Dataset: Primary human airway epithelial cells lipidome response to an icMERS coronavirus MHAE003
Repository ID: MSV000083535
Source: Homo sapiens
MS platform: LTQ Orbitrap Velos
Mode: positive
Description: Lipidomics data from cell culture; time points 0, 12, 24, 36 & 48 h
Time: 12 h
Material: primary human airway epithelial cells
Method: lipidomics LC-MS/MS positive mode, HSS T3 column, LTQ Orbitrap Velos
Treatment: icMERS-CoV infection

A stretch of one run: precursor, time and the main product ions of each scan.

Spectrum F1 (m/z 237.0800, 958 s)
very strong, over 70%: 195.133
medium, 10 to 30%: 219.235
weak, up to 10%: 220.056 209.249 195.893 180.230 140.105 139.090 135.175 127.006

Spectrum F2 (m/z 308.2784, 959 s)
very strong, over 70%: 291.269 290.291
medium, 10 to 30%: 250.313
weak, up to 10%: 273.283 248.309 234.175 224.252 196.198 182.175 181.191 174.186 148.162 123.166 110.150

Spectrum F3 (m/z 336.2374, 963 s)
very strong, over 70%: 116.107
strong, 30 to 70%: 318.270 196.169
medium, 10 to 30%: 334.065 232.132 123.002 98.096 94.004 91.979 90.932

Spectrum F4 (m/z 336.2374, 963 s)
very strong, over 70%: 318.354
strong, 30 to 70%: 319.378
medium, 10 to 30%: 276.305
weak, up to 10%: 320.204 307.355 304.339 299.772 295.327 292.266 282.342 279.718 278.157 232.222 151.127

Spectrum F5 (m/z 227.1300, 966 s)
very strong, over 70%: 165.151
strong, 30 to 70%: 209.177 133.100
medium, 10 to 30%: 191.240 139.143
weak, up to 10%: 183.134 169.172 167.216 147.097 121.093 89.106

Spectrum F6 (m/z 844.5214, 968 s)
very strong, over 70%: 227.219
strong, 30 to 70%: 827.713
medium, 10 to 30%: 659.787
weak, up to 10%: 826.707 745.146 575.630 531.512 487.471 451.415 381.360 359.368 287.257 235.140 227.971

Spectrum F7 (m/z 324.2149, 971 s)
very strong, over 70%: 263.997
medium, 10 to 30%: 279.295
weak, up to 10%: 316.299 282.190 267.320 264.811 244.033 239.098 222.266 207.993 195.205

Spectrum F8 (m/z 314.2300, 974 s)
very strong, over 70%: 297.370
weak, up to 10%: 299.260 272.300 269.301 268.252 238.213 226.243 206.173 197.200 185.181 184.204 183.064 165.196 109.141

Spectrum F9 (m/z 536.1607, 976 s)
very strong, over 70%: 299.062
strong, 30 to 70%: 415.036 281.051 149.045
medium, 10 to 30%: 359.028 344.976 223.063 167.055
weak, up to 10%: 503.107 341.017 326.965 239.095 225.043 221.084

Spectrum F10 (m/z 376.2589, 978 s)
very strong, over 70%: 358.316
strong, 30 to 70%: 359.313
medium, 10 to 30%: 331.317 317.238 316.286 313.296 302.343
weak, up to 10%: 348.396 341.267 320.331 250.256 232.240 209.239 163.182

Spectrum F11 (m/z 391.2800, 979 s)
very strong, over 70%: 373.425 279.256 149.064
strong, 30 to 70%: 113.114
medium, 10 to 30%: 359.387 335.293 333.401 331.326 307.342 261.315 167.088
weak, up to 10%: 355.399 349.347 71.101

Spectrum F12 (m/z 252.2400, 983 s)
very strong, over 70%: 153.174 138.173
strong, 30 to 70%: 140.168
medium, 10 to 30%: 234.222 155.150
weak, up to 10%: 233.176 209.240 164.189 154.025 152.185 111.091

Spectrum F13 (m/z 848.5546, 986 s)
very strong, over 70%: 227.267
medium, 10 to 30%: 831.779 647.730 227.943
weak, up to 10%: 840.327 830.747 794.245 791.094 761.700 749.563 663.900 359.423 279.265 235.269

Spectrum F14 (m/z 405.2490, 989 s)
very strong, over 70%: 375.380 303.283
medium, 10 to 30%: 304.006
weak, up to 10%: 387.400 376.004 331.358

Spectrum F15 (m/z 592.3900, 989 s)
very strong, over 70%: 103.039
medium, 10 to 30%: 279.222 278.220 277.216 165.091 104.042
weak, up to 10%: 236.121 235.118 234.193 233.190 166.094 147.065 121.065 105.043

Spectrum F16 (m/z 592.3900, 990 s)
very strong, over 70%: 575.571 574.516 463.438 462.443
strong, 30 to 70%: 278.350
medium, 10 to 30%: 461.407 323.383 322.385 280.301 236.220 235.285 210.170 209.228
weak, up to 10%: 237.251

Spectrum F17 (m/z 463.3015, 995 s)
very strong, over 70%: 405.370
strong, 30 to 70%: 445.507
medium, 10 to 30%: 446.441 370.898
weak, up to 10%: 455.062 444.469 431.487 421.503 418.427 417.452 407.395 406.255 403.387 362.276

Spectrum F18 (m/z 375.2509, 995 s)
very strong, over 70%: 274.316
strong, 30 to 70%: 318.363
medium, 10 to 30%: 317.394 292.285 275.191
weak, up to 10%: 360.392 319.311 217.262 208.136

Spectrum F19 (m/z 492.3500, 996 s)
very strong, over 70%: 405.398
medium, 10 to 30%: 474.497 363.390
weak, up to 10%: 484.112 483.452 475.451 447.470 436.354 429.323 406.656 379.406 364.415

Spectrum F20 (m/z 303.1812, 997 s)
very strong, over 70%: 219.266
strong, 30 to 70%: 220.215
medium, 10 to 30%: 257.317 221.202 201.255 135.145
weak, up to 10%: 286.703 258.114 227.248 217.257 177.229 165.141 145.192 139.084

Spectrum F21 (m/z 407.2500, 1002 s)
very strong, over 70%: 377.423 305.327 304.357
strong, 30 to 70%: 303.380
medium, 10 to 30%: 378.099 375.459 305.933
weak, up to 10%: 333.361 323.377 307.264 186.209 169.131

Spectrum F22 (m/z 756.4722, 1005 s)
very strong, over 70%: 739.582 227.258
medium, 10 to 30%: 657.169 487.416
weak, up to 10%: 747.685 740.314 738.278 575.565 531.539 451.390 425.499 287.148 235.218 228.067

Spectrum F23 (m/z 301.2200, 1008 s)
very strong, over 70%: 283.355
strong, 30 to 70%: 201.210
medium, 10 to 30%: 273.302 263.915 245.114 229.288 203.207 189.232 179.227 151.149 149.171 135.114 125.147
weak, up to 10%: 163.214

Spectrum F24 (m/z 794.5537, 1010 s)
very strong, over 70%: 647.428 563.369
medium, 10 to 30%: 665.437 581.381 277.216 233.190
weak, up to 10%: 629.417 591.363 507.306 479.312 165.090 147.080 133.086 121.065

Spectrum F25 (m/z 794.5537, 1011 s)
very strong, over 70%: 647.598
medium, 10 to 30%: 777.685 643.571
weak, up to 10%: 776.383 759.687 749.691 701.628 691.692 648.723

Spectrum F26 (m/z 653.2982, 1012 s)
very strong, over 70%: 597.445
medium, 10 to 30%: 579.448 541.390
weak, up to 10%: 644.417 635.548 607.546 598.253 581.558 569.549 551.487 523.490

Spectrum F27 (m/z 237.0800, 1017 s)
very strong, over 70%: 195.036
strong, 30 to 70%: 116.968
medium, 10 to 30%: 237.083
weak, up to 10%: 219.138 162.099 152.989 134.979

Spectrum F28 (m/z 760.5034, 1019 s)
very strong, over 70%: 227.200 184.073
strong, 30 to 70%: 103.039
weak, up to 10%: 359.028 301.058 299.061 281.051 167.055 149.045 147.065 133.086 125.000 95.086

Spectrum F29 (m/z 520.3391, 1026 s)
very strong, over 70%: 502.537 184.172
medium, 10 to 30%: 511.991 503.483
weak, up to 10%: 485.352 477.520 475.406 464.405 457.519 189.244

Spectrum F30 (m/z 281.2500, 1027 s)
very strong, over 70%: 263.317
weak, up to 10%: 211.268 207.226 206.196 182.194 170.177 169.206 161.206 155.191 153.176 137.160 135.108 121.162

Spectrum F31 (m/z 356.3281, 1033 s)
very strong, over 70%: 339.417
medium, 10 to 30%: 297.313
weak, up to 10%: 340.382 315.280 313.730 298.357 295.259 293.341 228.288 214.267 200.250 197.252 176.790 161.141

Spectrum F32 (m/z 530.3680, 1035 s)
very strong, over 70%: 485.479 373.277
medium, 10 to 30%: 512.359 404.332 403.397 359.423 336.365
weak, up to 10%: 513.466 486.518 335.378 292.340 291.364 235.217 209.179

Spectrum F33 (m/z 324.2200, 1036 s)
very strong, over 70%: 307.352
strong, 30 to 70%: 306.376
medium, 10 to 30%: 279.208
weak, up to 10%: 308.119 268.334 267.285 264.179 240.300 235.279 224.249 165.172 139.168 137.180 109.071

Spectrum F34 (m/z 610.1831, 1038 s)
very strong, over 70%: 355.070 285.009
strong, 30 to 70%: 299.062 239.095 221.084 149.045
medium, 10 to 30%: 418.995 400.985 344.976 281.051 167.055
weak, up to 10%: 415.036 225.043 184.073

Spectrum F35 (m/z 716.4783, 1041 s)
very strong, over 70%: 699.721
strong, 30 to 70%: 698.594
medium, 10 to 30%: 681.689 603.782 547.638 511.454
weak, up to 10%: 680.539 656.549 632.603 612.105 604.650 575.708 555.445 503.563

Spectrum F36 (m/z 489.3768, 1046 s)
very strong, over 70%: 377.369
medium, 10 to 30%: 471.415
weak, up to 10%: 474.518 472.487 457.291 417.465 383.297 378.263 369.234 362.374 335.364 293.239 233.191 223.259

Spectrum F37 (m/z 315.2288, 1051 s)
very strong, over 70%: 297.342 233.209
strong, 30 to 70%: 298.266 245.266
medium, 10 to 30%: 287.335 273.341 259.185 255.206 241.082
weak, up to 10%: 279.246 258.220 257.275 217.242 215.259

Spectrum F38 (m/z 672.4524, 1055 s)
very strong, over 70%: 655.680 227.277
medium, 10 to 30%: 654.709 227.919
weak, up to 10%: 664.034 653.900 640.606 637.621 614.819 612.711 609.569 574.724 560.727 359.377

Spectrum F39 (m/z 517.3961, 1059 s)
very strong, over 70%: 431.457
strong, 30 to 70%: 487.530
medium, 10 to 30%: 499.540 461.442 364.380
weak, up to 10%: 500.462 459.317 457.301 432.257 390.380 377.437 363.417 362.379 360.392

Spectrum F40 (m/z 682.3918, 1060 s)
very strong, over 70%: 665.550 553.401
strong, 30 to 70%: 321.389 283.163 277.285
medium, 10 to 30%: 673.762 664.624 647.642 619.659 327.319 239.218 195.183 151.050
weak, up to 10%: 537.688

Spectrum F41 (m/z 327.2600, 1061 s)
very strong, over 70%: 169.132
medium, 10 to 30%: 309.356 214.235
weak, up to 10%: 285.308 269.255 267.329 253.281 251.125 152.123 151.147 127.118 123.085 114.129 111.101

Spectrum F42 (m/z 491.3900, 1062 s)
very strong, over 70%: 491.393
strong, 30 to 70%: 379.269
weak, up to 10%: 476.371 446.338 378.261 225.146 105.070

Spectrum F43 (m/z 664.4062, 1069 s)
very strong, over 70%: 615.451
strong, 30 to 70%: 608.590
medium, 10 to 30%: 607.660 271.252 157.025
weak, up to 10%: 647.656 646.644 613.814 573.489 552.551 551.609 501.529 385.124 229.200

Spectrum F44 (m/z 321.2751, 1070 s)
very strong, over 70%: 209.234
strong, 30 to 70%: 303.357
weak, up to 10%: 304.307 293.245 291.823 264.300 263.293 220.063 210.076 207.231 205.222 183.015 179.199 133.168

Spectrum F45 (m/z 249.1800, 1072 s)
very strong, over 70%: 231.271
strong, 30 to 70%: 151.175 149.195
medium, 10 to 30%: 232.044 175.185 165.211 135.106
weak, up to 10%: 194.013 192.200 175.995 165.940 153.177 152.185 136.022

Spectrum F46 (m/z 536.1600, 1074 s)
very strong, over 70%: 519.239
strong, 30 to 70%: 503.269
medium, 10 to 30%: 436.928 281.203
weak, up to 10%: 527.746 519.945 517.571 491.520 480.344 477.506 401.369 285.312 241.246 239.245

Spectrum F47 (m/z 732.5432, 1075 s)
very strong, over 70%: 133.086
strong, 30 to 70%: 184.073
medium, 10 to 30%: 177.112 117.091
weak, up to 10%: 257.247 221.138 175.096 169.195 135.101 131.070 113.132 111.117 99.117 97.101

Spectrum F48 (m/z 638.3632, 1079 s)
very strong, over 70%: 509.344
strong, 30 to 70%: 621.561 283.186
medium, 10 to 30%: 620.623 327.312 321.339 277.282 209.191 151.066
weak, up to 10%: 629.823 582.522 239.186 195.130 165.159

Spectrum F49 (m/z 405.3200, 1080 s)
very strong, over 70%: 387.402 251.271
strong, 30 to 70%: 390.426 333.345
medium, 10 to 30%: 388.428 375.446 369.393 347.415 303.303 279.245
weak, up to 10%: 363.395 361.394 360.380 329.407

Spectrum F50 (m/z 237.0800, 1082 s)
very strong, over 70%: 195.036
strong, 30 to 70%: 116.968
medium, 10 to 30%: 237.083
weak, up to 10%: 152.989 134.978

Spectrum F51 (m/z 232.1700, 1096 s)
very strong, over 70%: 197.222 175.047 174.132
strong, 30 to 70%: 176.027 150.086 135.116
medium, 10 to 30%: 204.214 173.151 162.974 155.163 121.144
weak, up to 10%: 191.018 128.130 95.048

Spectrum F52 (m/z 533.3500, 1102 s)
very strong, over 70%: 515.593
medium, 10 to 30%: 525.008 516.597 501.586 497.501 488.485 475.493 472.353 441.511 379.438
weak, up to 10%: 514.611 474.843 471.316 195.119

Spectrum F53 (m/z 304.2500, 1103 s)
very strong, over 70%: 246.187 212.237
strong, 30 to 70%: 249.786 149.058 135.080 106.912 97.120 91.054

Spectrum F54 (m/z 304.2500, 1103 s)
very strong, over 70%: 287.337
strong, 30 to 70%: 269.306 218.276
medium, 10 to 30%: 290.279 289.233 275.700 233.286 230.274 229.285 201.140 177.178 175.152 140.151 122.112

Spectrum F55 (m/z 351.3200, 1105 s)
very strong, over 70%: 333.387
medium, 10 to 30%: 315.353 151.193
weak, up to 10%: 334.391 316.327 309.253 307.375 305.375 291.326 177.199 137.151 127.154 123.165 95.133

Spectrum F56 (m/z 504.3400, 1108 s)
very strong, over 70%: 496.066
weak, up to 10%: 496.929 487.520 486.572

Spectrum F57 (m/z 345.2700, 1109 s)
very strong, over 70%: 328.361
medium, 10 to 30%: 168.154
weak, up to 10%: 309.290 303.332 301.200 289.313 271.261 260.317 175.070 155.180 135.180 109.093

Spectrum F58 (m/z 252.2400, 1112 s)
very strong, over 70%: 140.185
medium, 10 to 30%: 113.153
weak, up to 10%: 200.176 196.148 162.943 156.188 123.146 81.065

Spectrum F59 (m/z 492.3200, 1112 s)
very strong, over 70%: 476.415
strong, 30 to 70%: 475.460 393.234
medium, 10 to 30%: 393.934
weak, up to 10%: 485.525 477.234 461.284 457.551 448.411 437.517 435.439 433.478 385.462 380.444

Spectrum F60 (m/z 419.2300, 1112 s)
very strong, over 70%: 363.172 307.109
medium, 10 to 30%: 401.305 331.297 251.046 135.081 123.080
weak, up to 10%: 360.835 232.227 109.101

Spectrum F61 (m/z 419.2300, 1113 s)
very strong, over 70%: 363.328
weak, up to 10%: 402.466 400.755 389.440 383.377 303.315 275.333

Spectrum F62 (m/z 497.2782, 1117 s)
very strong, over 70%: 497.279
strong, 30 to 70%: 184.073
medium, 10 to 30%: 441.216
weak, up to 10%: 385.153 227.200 185.077 104.107 100.112

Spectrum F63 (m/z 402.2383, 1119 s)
very strong, over 70%: 384.435 318.297
strong, 30 to 70%: 385.377 383.441
medium, 10 to 30%: 367.432 356.428 345.375 343.417 339.409
weak, up to 10%: 374.436 370.388 359.396 319.276 283.219

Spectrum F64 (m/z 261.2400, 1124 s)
very strong, over 70%: 107.145
medium, 10 to 30%: 243.296 89.125
weak, up to 10%: 244.244 217.205 215.200 205.206 165.191 149.169 135.142

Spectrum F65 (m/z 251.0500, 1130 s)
very strong, over 70%: 233.242
strong, 30 to 70%: 154.156
medium, 10 to 30%: 194.228 191.202 179.191
weak, up to 10%: 205.263 195.214 180.201 175.216 152.184 149.133 124.133 123.142 113.153

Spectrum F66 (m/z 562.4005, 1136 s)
very strong, over 70%: 553.456 545.587 544.576
strong, 30 to 70%: 554.091
medium, 10 to 30%: 543.710 517.504 495.796 433.099
weak, up to 10%: 526.700 516.589 504.591 502.561 454.945 450.699

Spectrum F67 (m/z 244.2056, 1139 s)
very strong, over 70%: 202.227
strong, 30 to 70%: 153.190
medium, 10 to 30%: 198.104 188.015 187.221 163.939 98.128
weak, up to 10%: 203.094 130.160 100.112 95.104

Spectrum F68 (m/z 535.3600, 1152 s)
very strong, over 70%: 475.367
strong, 30 to 70%: 517.562
medium, 10 to 30%: 518.478 516.800 490.489 477.361 476.234 447.102 438.793 199.227
weak, up to 10%: 526.409 503.561 479.474 472.546

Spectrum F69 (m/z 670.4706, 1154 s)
very strong, over 70%: 653.518 196.200
strong, 30 to 70%: 652.554 611.571 607.585 195.054
medium, 10 to 30%: 625.471 622.539 614.502 612.613 610.492 596.654 572.555 557.679

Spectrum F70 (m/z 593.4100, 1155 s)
very strong, over 70%: 535.533
strong, 30 to 70%: 575.634
medium, 10 to 30%: 584.720 581.916 537.467 534.590 533.451
weak, up to 10%: 585.856 576.610 561.582 548.602 519.627 503.730 463.548

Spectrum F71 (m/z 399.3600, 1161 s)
very strong, over 70%: 299.295
strong, 30 to 70%: 381.417
medium, 10 to 30%: 255.215 199.146
weak, up to 10%: 382.443 363.406 353.436 343.401 341.377 339.422 338.796 325.374 297.333 273.204

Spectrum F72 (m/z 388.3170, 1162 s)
very strong, over 70%: 371.340
strong, 30 to 70%: 370.366 343.383 332.298 325.344
medium, 10 to 30%: 353.429 352.421 331.348 330.405 269.330
weak, up to 10%: 329.363 328.358 304.241 300.345

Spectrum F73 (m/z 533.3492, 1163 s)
very strong, over 70%: 477.386
strong, 30 to 70%: 525.228 497.518 420.904 419.477 278.995
medium, 10 to 30%: 516.453 514.704 506.543 475.502 429.482 390.374 322.371 304.349

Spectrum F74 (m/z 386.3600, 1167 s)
very strong, over 70%: 386.355
medium, 10 to 30%: 368.343 368.260 351.201 260.130 133.879 109.101 97.065
weak, up to 10%: 380.906 333.271 324.316 189.968 126.102 116.866

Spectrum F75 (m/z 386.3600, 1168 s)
very strong, over 70%: 368.418
strong, 30 to 70%: 369.390 351.303
medium, 10 to 30%: 330.396 326.230
weak, up to 10%: 358.439 354.312 344.424 313.375 309.317 301.339 297.317 260.218 211.197

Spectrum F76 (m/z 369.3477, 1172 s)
very strong, over 70%: 327.375
medium, 10 to 30%: 337.416 328.366 257.234 247.290 183.203
weak, up to 10%: 316.024 285.135 281.768 270.146 265.236 213.192 211.217 201.244

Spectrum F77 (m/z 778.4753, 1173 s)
very strong, over 70%: 729.567 271.145
strong, 30 to 70%: 157.002
medium, 10 to 30%: 760.758 728.352 385.087 229.134
weak, up to 10%: 761.765 687.511 615.516 573.431 499.480 457.482 270.092

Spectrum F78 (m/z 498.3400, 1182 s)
very strong, over 70%: 184.073
strong, 30 to 70%: 186.078 185.077 104.107
medium, 10 to 30%: 480.334 442.219 105.110
weak, up to 10%: 441.216 440.964 315.274 211.065 190.797 173.837 106.111

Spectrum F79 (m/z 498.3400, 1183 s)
very strong, over 70%: 479.557
strong, 30 to 70%: 480.506
medium, 10 to 30%: 184.179
weak, up to 10%: 481.131 478.696 442.410 441.411 186.154 185.192 104.141

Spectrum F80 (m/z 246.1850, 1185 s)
very strong, over 70%: 202.208 189.195 175.205 174.146 172.198
strong, 30 to 70%: 214.054 188.226 186.201 123.144
medium, 10 to 30%: 217.182 205.115 170.171 165.890

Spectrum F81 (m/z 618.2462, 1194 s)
very strong, over 70%: 600.459 478.539 226.136
medium, 10 to 30%: 601.640 516.510 505.653 346.256 306.130
weak, up to 10%: 582.517 560.596 506.612 504.673 344.250 289.141

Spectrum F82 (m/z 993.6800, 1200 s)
very strong, over 70%: 184.073
strong, 30 to 70%: 104.107
medium, 10 to 30%: 497.343 185.077 105.110
weak, up to 10%: 498.345 496.340 480.336 479.332 478.328 314.277 258.110 186.077 125.000

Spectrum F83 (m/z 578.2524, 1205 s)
very strong, over 70%: 268.003
strong, 30 to 70%: 322.014 262.941 104.107
medium, 10 to 30%: 518.292 283.998 102.091
weak, up to 10%: 507.240 466.179 459.247 294.018 208.930 184.073 95.086

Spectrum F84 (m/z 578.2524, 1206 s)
very strong, over 70%: 560.464
strong, 30 to 70%: 322.150
medium, 10 to 30%: 518.550 488.430
weak, up to 10%: 569.310 566.824 561.397 559.826 519.508 501.480 324.184 322.771 268.042 250.077

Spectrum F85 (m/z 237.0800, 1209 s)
very strong, over 70%: 195.036
strong, 30 to 70%: 116.968
medium, 10 to 30%: 237.083
weak, up to 10%: 219.211 152.989 134.978

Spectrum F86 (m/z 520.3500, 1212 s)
very strong, over 70%: 419.234 363.172
strong, 30 to 70%: 475.297
medium, 10 to 30%: 461.254
weak, up to 10%: 460.251 307.109 184.073 105.110 104.107

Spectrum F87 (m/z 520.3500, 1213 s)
very strong, over 70%: 475.400
medium, 10 to 30%: 419.321
weak, up to 10%: 503.524 502.497 476.256 474.529 462.516 461.444 460.409

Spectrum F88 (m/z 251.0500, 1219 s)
very strong, over 70%: 153.198
strong, 30 to 70%: 121.130
medium, 10 to 30%: 222.048 176.217 175.110 99.067
weak, up to 10%: 215.266 189.240 141.111 135.156 130.162 75.989 71.086

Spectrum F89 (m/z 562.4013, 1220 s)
very strong, over 70%: 544.670
strong, 30 to 70%: 545.646 517.417 504.431 499.263
medium, 10 to 30%: 553.945 543.493 526.535 506.596 502.955 488.710 485.543 419.414 417.459

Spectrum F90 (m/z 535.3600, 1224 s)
very strong, over 70%: 493.148 476.874 363.170 184.073
strong, 30 to 70%: 508.126 437.087 417.862 394.292 269.247 227.174 224.281 144.095 109.101 104.107

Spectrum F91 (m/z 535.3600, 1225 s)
very strong, over 70%: 475.408
medium, 10 to 30%: 517.613 476.434
weak, up to 10%: 527.130 518.514 516.468 493.540 490.586 489.661 479.494 477.584 394.463 392.406 184.176
